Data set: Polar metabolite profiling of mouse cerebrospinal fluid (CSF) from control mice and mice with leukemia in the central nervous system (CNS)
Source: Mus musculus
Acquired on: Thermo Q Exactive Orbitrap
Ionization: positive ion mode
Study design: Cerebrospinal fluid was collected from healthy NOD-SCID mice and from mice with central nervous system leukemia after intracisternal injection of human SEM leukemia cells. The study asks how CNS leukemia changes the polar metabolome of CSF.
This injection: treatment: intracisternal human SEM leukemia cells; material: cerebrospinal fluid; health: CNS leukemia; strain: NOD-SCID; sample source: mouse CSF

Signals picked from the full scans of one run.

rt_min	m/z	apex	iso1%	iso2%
2.73	184.181	4.3e5	-	-
2.73	272.112	4.0e5	-	-
2.73	112.076	2.8e5	-	-
2.76	240.133	2.1e6	11	-
2.76	187.082	1.0e6	-	-
2.76	206.138	7.2e5	-	-
2.76	350.214	5.5e5	-	-
2.76	157.133	4.0e5	-	-
2.76	399.170	3.9e5	-	-
2.76	188.055	3.7e5	-	-
2.76	322.102	3.5e5	-	-
2.76	195.113	3.1e5	-	-
2.76	243.182	3.0e5	-	-
2.76	450.351	2.7e5	-	-
2.76	115.050	2.6e5	-	-
2.76	296.159	2.2e5	-	-
2.78	122.081	2.2e6	-	-
2.78	183.076	1.7e6	-	-
2.78	283.092	1.4e6	-	-
2.78	75.100	1.1e6	-	-
2.78	253.081	1.1e6	-	-
2.78	182.044	8.5e5	-	-
2.78	213.123	7.7e5	-	-
2.78	166.050	6.5e5	-	-
2.78	285.191	6.0e5	-	-
2.78	234.206	5.7e5	-	-
2.78	363.223	4.3e5	-	-
2.78	248.160	3.8e5	-	-
2.78	402.233	3.2e5	-	-
2.78	161.071	3.0e5	-	-
2.78	203.110	3.0e5	-	-
2.78	332.123	2.5e5	-	-
2.81	124.063	1.9e6	-	-
2.81	190.107	1.2e6	-	-
2.81	170.044	8.0e5	-	-
2.81	367.078	7.9e5	-	-
2.81	300.107	4.3e5	-	-
2.81	206.092	3.8e5	-	-
2.81	293.156	3.3e5	-	-
2.81	314.170	2.7e5	-	-
